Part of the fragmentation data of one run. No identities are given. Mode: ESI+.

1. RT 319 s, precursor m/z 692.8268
over 60%: m/z 204.0858
25 to 60%: m/z 126.0544
5 to 25%: m/z 116.0699,138.0543,144.0653,168.0649,186.0752,205.0890,528.1921
up to 5%: m/z 84.0441,97.0284,127.0576,145.0488,366.1390,486.3215,504.3350,522.3441,529.1944

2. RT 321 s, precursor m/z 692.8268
over 60%: m/z 204.0860
25 to 60%: m/z 126.0543
5 to 25%: m/z 116.0703,138.0543,144.0648,168.0647,186.0754,205.0896,528.1926
up to 5%: m/z 84.0444,127.0578,145.0489,187.0788,206.0895,366.1382,486.3222,522.3432,529.1967

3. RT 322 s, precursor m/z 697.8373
over 60%: m/z 204.0859
25 to 60%: m/z 126.0544
5 to 25%: m/z 116.0699,138.0542,144.0648,168.0649,186.0754,205.0895,528.1932
up to 5%: m/z 70.0648,84.0441,102.0912,127.0577,145.0489,206.0905,366.1396,529.1953,696.3061

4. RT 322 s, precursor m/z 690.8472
over 60%: m/z 204.0860
25 to 60%: m/z 126.0544
5 to 25%: m/z 138.0541,144.0650,168.0652,186.0754,205.0895,528.1931
up to 5%: m/z 84.0444,85.0289,116.0698,127.0382,127.0578,145.0493,366.1398,486.3204,529.1946,687.3048

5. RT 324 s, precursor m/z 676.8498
over 60%: m/z 204.0857
25 to 60%: m/z 126.0543
5 to 25%: m/z 138.0542,144.0647,168.0648,186.0752,205.0890
up to 5%: m/z 84.0441,97.0281,127.0576,145.0492,187.0779,206.0919,300.1071,366.1390,383.2951,440.3519,528.1924

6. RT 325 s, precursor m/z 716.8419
over 60%: m/z 204.0858
25 to 60%: m/z 116.0699
5 to 25%: m/z 126.0542,130.0856,138.0543,144.0645,158.1169,168.0646,186.0752,205.0893,528.1921,691.8263,692.3271,707.8373
up to 5%: m/z 146.0800,366.1384,692.8277,708.3387

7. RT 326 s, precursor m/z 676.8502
over 60%: m/z 204.0856
25 to 60%: m/z 126.0542
5 to 25%: m/z 138.0542,168.0644,186.0750,205.0889
up to 5%: m/z 84.0440,85.0280,97.0280,116.0701,127.0379,127.0574,144.0647,145.0488,187.0777,300.1075,366.1392,528.1910

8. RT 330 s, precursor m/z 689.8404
over 60%: m/z 204.0860
25 to 60%: m/z 116.0701,126.0543
5 to 25%: m/z 138.0543,144.0649,168.0646,186.0753,205.0893,528.1930
up to 5%: m/z 84.0443,85.0279,127.0383,127.0576,145.0492,187.0781,206.0912,366.1389,529.1970

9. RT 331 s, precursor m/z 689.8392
over 60%: m/z 204.0862
25 to 60%: m/z 126.0546
5 to 25%: m/z 116.0703,138.0544,144.0651,168.0652,186.0758,205.0898,528.1924
up to 5%: m/z 84.0441,97.0287,127.0390,127.0575,145.0494,206.0908,366.1405,516.3680,529.1954

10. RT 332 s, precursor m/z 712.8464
over 60%: m/z 204.0863
25 to 60%: m/z 126.0547
5 to 25%: m/z 116.0703,130.0858,138.0546,168.0653,186.0757,205.0901,528.1934
up to 5%: m/z 84.0441,97.0281,144.0651,145.0496,146.0808,187.0794,366.1391,388.1083,529.1972

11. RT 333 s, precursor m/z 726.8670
over 60%: m/z 204.0860
5 to 25%: m/z 116.0701,126.0545,138.0543,144.0651,158.1172,168.0648,172.1326,186.0755,205.0894,528.1926
up to 5%: m/z 84.0441,127.0575,173.1358,187.0786,187.1069,366.1392,529.1954

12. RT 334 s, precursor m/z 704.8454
over 60%: m/z 204.0858
25 to 60%: m/z 116.0699,126.0543
5 to 25%: m/z 138.0545,144.0651,168.0647,186.0754,205.0889,528.1915
up to 5%: m/z 84.0442,97.0279,127.0383,130.0859,145.0490,187.0784,366.1393,514.3511,529.1950

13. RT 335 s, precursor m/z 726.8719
over 60%: m/z 204.0857
25 to 60%: m/z 126.0542
5 to 25%: m/z 138.0542,144.0646,158.1167,168.0645,172.1325,186.0751,205.0893,528.1921
up to 5%: m/z 116.0702,127.0384,145.0496,173.1357,187.0778,187.1074,366.1393,529.1962

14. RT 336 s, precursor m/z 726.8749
over 60%: m/z 204.0860
25 to 60%: m/z 158.1170
5 to 25%: m/z 126.0544,138.0545,168.0651,172.1327,186.0755,205.0892,366.1392,528.1924
up to 5%: m/z 84.0443,112.1118,116.0698,144.0650,145.0493,159.1203,187.1071,529.1954

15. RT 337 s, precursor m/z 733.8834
over 60%: m/z 204.0860
25 to 60%: m/z 172.1328
5 to 25%: m/z 126.0545,138.0544,144.0650,168.0648,186.0755,205.0895,528.1928
up to 5%: m/z 126.1267,127.0584,145.0495,158.1168,173.1364,187.1073,366.1405,529.1970,586.4473

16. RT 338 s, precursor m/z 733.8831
over 60%: m/z 204.0860
25 to 60%: m/z 172.1326
5 to 25%: m/z 126.0544,138.0542,144.0649,168.0652,186.0756,205.0895,528.1927
up to 5%: m/z 116.0700,127.0582,158.1172,173.1357,187.0783,187.1076,206.0891,366.1390,529.1969

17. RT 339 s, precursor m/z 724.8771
over 60%: m/z 204.0861
5 to 25%: m/z 126.0544,138.0543,144.0652,158.1168,168.0651,172.1326,186.0755,187.1076,205.0894,528.1931
up to 5%: m/z 84.0437,116.0701,146.0810,159.1204,187.0793,366.1385,529.1957

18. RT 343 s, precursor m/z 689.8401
over 60%: m/z 204.0858
25 to 60%: m/z 116.0700,126.0543
5 to 25%: m/z 138.0543,144.0649,168.0649,186.0753,205.0894,528.1921
up to 5%: m/z 84.0443,117.0732,127.0577,145.0492,187.0790,366.1389,516.3678,517.3721,529.1956

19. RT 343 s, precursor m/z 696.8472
over 60%: m/z 204.0860
25 to 60%: m/z 126.0543
5 to 25%: m/z 116.0702,130.0857,138.0544,144.0648,168.0648,186.0754,205.0895,528.1920
up to 5%: m/z 84.0445,127.0386,127.0573,145.0487,366.1390,529.1964,530.3847,695.3007

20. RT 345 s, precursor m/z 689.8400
over 60%: m/z 204.0859
25 to 60%: m/z 116.0701,126.0543
5 to 25%: m/z 138.0544,144.0647,168.0648,186.0754,205.0893,516.3682,528.1919
up to 5%: m/z 84.0443,117.0733,127.0386,127.0576,145.0489,366.1396,517.3716,529.1964

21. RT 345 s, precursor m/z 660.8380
over 60%: m/z 204.0859
25 to 60%: m/z 126.0544
5 to 25%: m/z 138.0542,144.0646,168.0648,186.0755,205.0895
up to 5%: m/z 84.0444,116.0705,127.0384,127.0575,145.0490,187.0791,206.0908,366.1389,458.3622,459.3663,528.1920

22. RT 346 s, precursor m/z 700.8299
over 60%: m/z 204.0860
25 to 60%: m/z 116.0701,126.0544
5 to 25%: m/z 130.0860,138.0545,144.0649,168.0648,186.0754,205.0893,528.1926,700.8306
up to 5%: m/z 84.0442,117.0728,127.0572,145.0492,187.0795,366.1390,529.1949

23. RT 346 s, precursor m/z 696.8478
over 60%: m/z 204.0855
25 to 60%: m/z 116.0698,126.0541
5 to 25%: m/z 138.0540,144.0646,168.0646,186.0750,205.0890,528.1920
up to 5%: m/z 84.0440,97.0275,127.0576,130.0854,145.0491,366.1400,529.1951,530.3830,695.2986

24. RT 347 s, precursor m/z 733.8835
over 60%: m/z 204.0854
25 to 60%: m/z 172.1321
5 to 25%: m/z 126.0542,138.0541,144.0644,168.0646,186.0749,205.0890,528.1917
up to 5%: m/z 84.0440,126.1271,127.0376,145.0489,173.1353,187.0787,187.1069,366.1389,529.1943

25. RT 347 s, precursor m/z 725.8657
over 60%: m/z 204.0857
5 to 25%: m/z 126.0542,138.0544,144.0647,158.1174,168.0643,172.1324,186.0751,187.1069,205.0891,528.1911
up to 5%: m/z 116.0693,127.0384,145.0488,146.0802,173.1350,366.1390,529.1956

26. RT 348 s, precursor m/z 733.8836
over 60%: m/z 204.0862
25 to 60%: m/z 172.1327
5 to 25%: m/z 126.0545,138.0546,144.0649,168.0652,186.0758,205.0893,528.1929
up to 5%: m/z 84.0440,126.1276,127.0579,173.1362,178.1225,187.0785,187.1068,366.1397,529.1960

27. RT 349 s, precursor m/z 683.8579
over 60%: m/z 204.0860
25 to 60%: m/z 126.0545
5 to 25%: m/z 116.0700,138.0542,144.0647,168.0649,186.0756,205.0894,528.1921
up to 5%: m/z 84.0439,97.0282,127.0384,127.0575,145.0493,366.1406,529.1962,680.3143,681.3157

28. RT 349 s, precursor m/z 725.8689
over 60%: m/z 204.0862
25 to 60%: m/z 126.0545
5 to 25%: m/z 138.0544,144.0652,158.1174,168.0651,172.1324,186.0756,187.1071,205.0897,528.1919
up to 5%: m/z 84.0439,116.0706,127.0383,145.0484,206.0868,366.1397,529.1946

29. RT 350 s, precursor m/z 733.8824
over 60%: m/z 204.0864
25 to 60%: m/z 126.0548,172.1330
5 to 25%: m/z 138.0547,144.0654,168.0654,186.0762,205.0900,528.1929
up to 5%: m/z 84.0445,126.1275,127.0395,145.0496,173.1367,178.1225,187.1079,366.1404,529.1968

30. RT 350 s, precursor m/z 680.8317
over 60%: m/z 204.0863
25 to 60%: m/z 126.0546
5 to 25%: m/z 116.0704,138.0547,144.0648,168.0652,186.0757,205.0900,528.1926
up to 5%: m/z 84.0446,127.0386,127.0586,139.0580,145.0487,187.0795,366.1404,529.1959,679.3118

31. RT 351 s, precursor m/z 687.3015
over 60%: m/z 204.0865
25 to 60%: m/z 126.0547
5 to 25%: m/z 116.0702,138.0548,144.0655,168.0653,186.0760,205.0899,528.1944,687.3046
up to 5%: m/z 83.0493,84.0443,127.0388,127.0585,145.0496,206.0915,366.1405,388.1093

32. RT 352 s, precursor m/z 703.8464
over 60%: m/z 204.0860
25 to 60%: m/z 126.0545
5 to 25%: m/z 116.0699,138.0545,144.0648,160.0958,168.0649,186.0755,205.0889,528.1924
up to 5%: m/z 127.0382,130.0858,145.0485,187.0785,206.0909,366.1396,529.1948,702.2979

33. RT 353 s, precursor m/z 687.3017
over 60%: m/z 204.0861
25 to 60%: m/z 126.0545
5 to 25%: m/z 116.0702,130.0856,138.0543,144.0649,168.0651,186.0755,205.0896,366.1392,528.1927,687.3030
up to 5%: m/z 84.0448,127.0386,127.0576,145.0486,187.0786,529.1970

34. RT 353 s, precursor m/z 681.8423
over 60%: m/z 204.0860
25 to 60%: m/z 116.0702,126.0544
5 to 25%: m/z 138.0544,144.0648,168.0649,186.0755,205.0892,500.3736,528.1920
up to 5%: m/z 84.0445,117.0735,127.0577,145.0490,187.0791,366.1394,501.3768,529.1957

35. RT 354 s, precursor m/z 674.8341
over 60%: m/z 204.0857
25 to 60%: m/z 126.0543
5 to 25%: m/z 138.0542,144.0647,168.0649,186.0753,205.0891,528.1918
up to 5%: m/z 84.0440,85.0280,97.0285,102.0908,116.0697,127.0574,135.1156,145.0495,366.1396,529.1931

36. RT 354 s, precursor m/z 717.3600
over 60%: m/z 204.0858
25 to 60%: m/z 126.0542
5 to 25%: m/z 138.0543,144.0649,158.1171,168.0649,186.0752,187.1071,205.0895,528.1917
up to 5%: m/z 84.0438,116.0698,127.0584,145.0492,172.1328,366.1387,529.1940

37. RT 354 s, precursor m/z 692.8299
over 60%: m/z 204.0858
25 to 60%: m/z 116.0701,126.0542
5 to 25%: m/z 130.0855,138.0542,144.0649,168.0645,186.0751,205.0888,528.1920,692.8339
up to 5%: m/z 84.0441,127.0386,127.0580,145.0487,187.0783,366.1385,529.1943

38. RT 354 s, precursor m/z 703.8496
over 60%: m/z 204.0857
25 to 60%: m/z 126.0542
5 to 25%: m/z 116.0699,138.0544,144.0646,160.0963,168.0647,186.0748,205.0891,528.1923
up to 5%: m/z 127.0380,127.0573,130.0853,145.0495,366.1387,700.8253,701.3282,702.3038

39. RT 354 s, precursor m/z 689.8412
over 60%: m/z 204.0857
25 to 60%: m/z 126.0541
5 to 25%: m/z 116.0700,130.0854,138.0542,144.0647,168.0645,186.0753,205.0887,528.1919
up to 5%: m/z 84.0440,127.0576,145.0487,187.0784,366.1379,687.3025,687.8021,688.3101

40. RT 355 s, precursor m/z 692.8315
over 60%: m/z 204.0858
25 to 60%: m/z 116.0700,126.0541
5 to 25%: m/z 130.0857,138.0541,144.0646,168.0647,186.0752,205.0893,528.1922,692.8331
up to 5%: m/z 84.0443,127.0384,127.0571,145.0486,366.1390,529.1955,689.3240

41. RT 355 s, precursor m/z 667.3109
over 60%: m/z 204.0857
25 to 60%: m/z 126.0542
5 to 25%: m/z 138.0544,144.0648,168.0648,186.0753,205.0892,366.1384,528.1921
up to 5%: m/z 84.0443,85.0280,97.0278,127.0381,127.0575,145.0491,187.0786,471.3108,529.1969

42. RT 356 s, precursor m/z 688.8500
over 60%: m/z 204.0857
25 to 60%: m/z 126.0543
5 to 25%: m/z 116.0701,130.0855,138.0543,144.0646,168.0646,186.0755,205.0892,528.1920
up to 5%: m/z 84.0439,127.0577,145.0496,366.1394,388.1090,529.1941,550.1627,687.3018

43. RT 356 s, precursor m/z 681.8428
over 60%: m/z 204.0856
25 to 60%: m/z 116.0699,126.0542
5 to 25%: m/z 138.0541,144.0648,168.0647,186.0753,205.0889,528.1916
up to 5%: m/z 84.0443,127.0382,127.0576,145.0487,187.0791,366.1389,500.3728,501.3764,529.1959

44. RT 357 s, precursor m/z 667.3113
over 60%: m/z 204.0856
25 to 60%: m/z 126.0542
5 to 25%: m/z 138.0541,144.0647,168.0645,186.0752,205.0889,366.1389,528.1917
up to 5%: m/z 84.0442,85.0279,97.0279,127.0387,127.0574,145.0487,187.0782,471.3103,529.1954

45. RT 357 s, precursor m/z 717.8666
over 60%: m/z 204.0858
25 to 60%: m/z 126.0543
5 to 25%: m/z 116.0699,138.0545,144.0652,168.0648,172.1324,186.0757,187.1068,205.0889,528.1920
up to 5%: m/z 84.0444,127.0571,130.0852,145.0487,158.1171,366.1399,529.1969

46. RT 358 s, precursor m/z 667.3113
over 60%: m/z 204.0858
25 to 60%: m/z 126.0542
5 to 25%: m/z 138.0544,144.0648,168.0646,186.0755,205.0892,366.1386,528.1923
up to 5%: m/z 84.0442,116.0701,127.0384,127.0576,145.0494,187.0785,300.1066,529.1949,624.2141

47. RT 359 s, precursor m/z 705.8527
over 60%: m/z 204.0858
25 to 60%: m/z 126.0543
5 to 25%: m/z 116.0701,138.0542,144.0650,168.0648,186.0754,205.0889,528.1923
up to 5%: m/z 84.0439,156.1013,158.1167,160.0965,366.1385,529.1954,644.3271,703.3003,704.3077

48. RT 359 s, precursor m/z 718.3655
over 60%: m/z 204.0858
5 to 25%: m/z 116.0700,126.0542,138.0541,144.0646,158.1175,168.0648,172.1324,186.0751,187.1071,205.0890,528.1931
up to 5%: m/z 84.0440,127.0569,130.0856,206.0913,366.1395,529.1948

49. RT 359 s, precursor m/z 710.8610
over 60%: m/z 204.0859
25 to 60%: m/z 126.0544
5 to 25%: m/z 138.0541,144.0645,158.1169,168.0650,186.0756,205.0891,528.1913
up to 5%: m/z 84.0443,116.0696,127.0383,127.0576,130.0855,159.1200,187.0779,366.1392,529.1938

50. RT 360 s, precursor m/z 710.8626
over 60%: m/z 204.0863
25 to 60%: m/z 126.0546
5 to 25%: m/z 138.0547,144.0654,158.1172,168.0656,186.0757,205.0894,528.1937
up to 5%: m/z 84.0446,112.1120,116.0705,127.0386,145.0491,159.1196,366.1389,529.1957,558.4171

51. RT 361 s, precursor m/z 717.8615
over 60%: m/z 204.0862
25 to 60%: m/z 126.0545
5 to 25%: m/z 138.0547,144.0650,168.0652,172.1323,186.0758,187.1073,205.0893,528.1929
up to 5%: m/z 84.0446,116.0702,127.0572,145.0491,158.1168,187.0788,366.1406,529.1980

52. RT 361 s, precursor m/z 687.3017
over 60%: m/z 204.0861
25 to 60%: m/z 126.0546
5 to 25%: m/z 116.0701,138.0544,144.0651,168.0653,186.0755,205.0892,366.1395,528.1930,687.3024
up to 5%: m/z 84.0442,127.0382,127.0574,130.0857,145.0492,187.0794,529.1973

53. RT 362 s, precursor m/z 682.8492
over 60%: m/z 204.0862
25 to 60%: m/z 116.0703,126.0545
5 to 25%: m/z 138.0545,144.0650,168.0652,186.0757,205.0896,528.1930
up to 5%: m/z 84.0444,97.0282,127.0391,127.0579,145.0496,187.0790,366.1393,502.3892,529.1972

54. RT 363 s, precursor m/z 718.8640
over 60%: m/z 204.0862
25 to 60%: m/z 126.0545
5 to 25%: m/z 138.0545,144.0654,168.0650,172.1324,186.0758,187.1069,205.0896,528.1925
up to 5%: m/z 84.0452,97.0280,116.0702,127.0387,145.0498,158.1173,366.1393,529.1984

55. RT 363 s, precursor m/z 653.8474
over 60%: m/z 204.0861
25 to 60%: m/z 126.0546
5 to 25%: m/z 138.0546,144.0652,168.0654,186.0756,205.0893,366.1401,528.1931
up to 5%: m/z 84.0442,127.0384,127.0579,145.0483,187.0788,206.0915,336.1290,444.3823,498.1831

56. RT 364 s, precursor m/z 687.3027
over 60%: m/z 204.0857
25 to 60%: m/z 126.0542
5 to 25%: m/z 116.0700,138.0544,144.0648,168.0646,186.0751,205.0892,366.1396,528.1915,687.3034
up to 5%: m/z 84.0441,127.0386,127.0574,145.0492,187.0783,529.1956,550.1629

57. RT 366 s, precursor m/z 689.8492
over 60%: m/z 204.0860
25 to 60%: m/z 126.0545
5 to 25%: m/z 116.0701,138.0544,144.0651,168.0650,186.0756,205.0895,366.1388,528.1928,687.3038,687.8062,688.3076
up to 5%: m/z 83.0490,84.0439,388.1088,529.1966,550.1633

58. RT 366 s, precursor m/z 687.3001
over 60%: m/z 204.0860
25 to 60%: m/z 126.0545
5 to 25%: m/z 116.0700,138.0544,144.0649,168.0647,186.0754,205.0896,366.1393,528.1925,687.3024
up to 5%: m/z 84.0443,127.0385,127.0570,145.0488,187.0790,388.1107,529.1961

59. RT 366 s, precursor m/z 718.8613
over 60%: m/z 204.0861
25 to 60%: m/z 126.0545
5 to 25%: m/z 138.0544,144.0649,168.0648,172.1327,186.0757,205.0891,528.1937
up to 5%: m/z 84.0446,116.0706,127.0385,145.0487,158.1177,187.0793,187.1075,366.1400,529.1975

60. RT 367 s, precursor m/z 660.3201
over 60%: m/z 204.0859
25 to 60%: m/z 126.0543
5 to 25%: m/z 138.0542,144.0649,168.0646,186.0753,205.0890,366.1396,528.1921
up to 5%: m/z 83.0490,84.0443,85.0283,127.0384,127.0573,145.0493,187.0784,206.0904,529.1940

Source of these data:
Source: Melophlus (sponge)
Run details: method: C18 reversed phase, positive ESI, Bruker ImpactII Qq-TOF; extract: dichloromethane-methanol (1:1); material: frozen sponge tissue; setting: Guam
Data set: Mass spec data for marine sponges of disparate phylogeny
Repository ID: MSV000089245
